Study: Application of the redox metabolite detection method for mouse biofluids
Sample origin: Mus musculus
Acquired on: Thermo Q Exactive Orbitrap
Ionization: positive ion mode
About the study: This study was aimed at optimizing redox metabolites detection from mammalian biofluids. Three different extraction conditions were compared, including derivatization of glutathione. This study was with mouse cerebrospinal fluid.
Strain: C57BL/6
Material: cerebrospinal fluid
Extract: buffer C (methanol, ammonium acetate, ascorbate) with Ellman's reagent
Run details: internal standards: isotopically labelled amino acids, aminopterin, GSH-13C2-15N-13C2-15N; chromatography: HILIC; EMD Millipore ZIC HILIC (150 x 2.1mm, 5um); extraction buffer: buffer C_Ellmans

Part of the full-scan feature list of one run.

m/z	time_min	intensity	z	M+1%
193.159	15.73	1.8e4	-	-
172.141	15.73	1.7e4	-	-
175.112	15.75	2.8e4	-	-
240.096	15.75	2.3e4	-	-
261.946	15.75	2.2e4	-	-
79.021	15.75	2.1e4	-	-
154.050	15.75	2.1e4	-	-
136.076	15.75	2.0e4	-	-
154.123	15.75	1.9e4	-	-
581.325	15.75	1.8e4	-	-
74.094	15.78	5.1e4	-	-
126.128	15.78	2.7e4	-	-
170.129	15.78	1.7e4	-	-
364.136	15.80	2.4e4	-	-
215.164	15.80	2.2e4	-	-
759.220	15.83	2.6e4	-	-
153.102	15.83	1.8e4	-	-
165.067	15.83	1.7e4	-	-
121.076	15.86	2.6e4	-	-
136.112	15.86	2.1e4	-	-
99.055	15.86	2.1e4	-	-
362.209	15.86	2.1e4	-	-
292.908	15.86	1.7e4	-	-
308.885	15.88	3.1e4	-	-
346.981	15.88	2.1e4	-	-
191.128	15.88	2.1e4	-	-
168.150	15.88	2.0e4	-	-
247.226	15.88	1.9e4	-	-
405.299	15.88	1.9e4	-	-
359.922	15.88	1.9e4	-	-
187.133	15.88	1.8e4	-	-
112.095	15.91	3.5e4	-	-
218.895	15.91	2.5e4	-	-
308.279	15.91	1.8e4	-	-
150.027	15.93	3.1e4	-	-
142.134	15.93	2.9e4	-	-
237.169	15.96	3.2e4	-	-
190.050	15.96	2.2e4	-	-
155.982	15.96	2.2e4	-	-
164.930	15.96	2.0e4	-	-
91.054	15.96	2.0e4	-	-
116.002	15.96	1.9e4	-	-
550.217	15.96	1.8e4	-	-
112.039	15.98	2.3e4	-	-
129.066	15.98	2.0e4	-	-
239.128	15.98	1.8e4	-	-
184.133	16.01	2.0e4	-	-
129.139	16.01	1.8e4	-	-
340.267	16.03	5.8e4	-	-
84.044	16.03	2.3e4	-	-
380.336	16.03	2.3e4	-	-
113.071	16.03	2.2e4	-	-
223.096	16.03	2.1e4	-	-
141.066	16.03	2.1e4	-	-
239.102	16.03	2.0e4	-	-
278.203	16.03	2.0e4	-	-
476.321	16.03	1.9e4	-	-
344.227	16.03	1.8e4	-	-
98.984	16.06	4.3e4	-	-
685.201	16.06	2.7e4	-	-
336.310	16.06	2.2e4	-	-
173.201	16.06	1.9e4	-	-
153.102	16.06	1.7e4	-	-
202.068	16.08	3.0e4	-	-
159.065	16.08	2.5e4	-	-
153.066	16.08	1.7e4	-	-
131.086	16.11	2.7e4	-	-
230.139	16.11	2.5e4	-	-
74.079	16.11	2.2e4	-	-
109.076	16.11	2.0e4	-	-
229.199	16.11	1.9e4	-	-
112.076	16.11	1.7e4	-	-
136.112	16.13	2.0e4	-	-
166.086	16.13	1.9e4	-	-
179.064	16.16	3.3e4	-	-
421.000	16.16	2.6e4	-	-
200.128	16.16	2.0e4	-	-
326.280	16.16	1.9e4	-	-
74.099	16.18	5.7e4	-	-
308.885	16.18	2.4e4	-	-
137.096	16.18	2.1e4	-	-
121.076	16.18	2.1e4	-	-
211.952	16.18	1.9e4	-	-
300.923	16.18	1.7e4	-	-
130.933	16.21	3.1e4	-	-
120.089	16.21	2.7e4	-	-
210.112	16.23	2.2e4	-	-
208.133	16.23	2.1e4	-	-
193.159	16.23	2.0e4	-	-
127.050	16.23	1.8e4	-	-
198.112	16.26	4.5e4	-	-
327.077	16.26	2.1e4	-	-
170.129	16.26	2.1e4	-	-
213.185	16.26	1.8e4	-	-
250.994	16.26	1.8e4	-	-
251.070	16.28	2.1e4	-	-
247.226	16.28	1.9e4	-	-
121.101	16.28	1.8e4	-	-
242.914	16.31	2.8e4	-	-
129.091	16.31	2.1e4	-	-
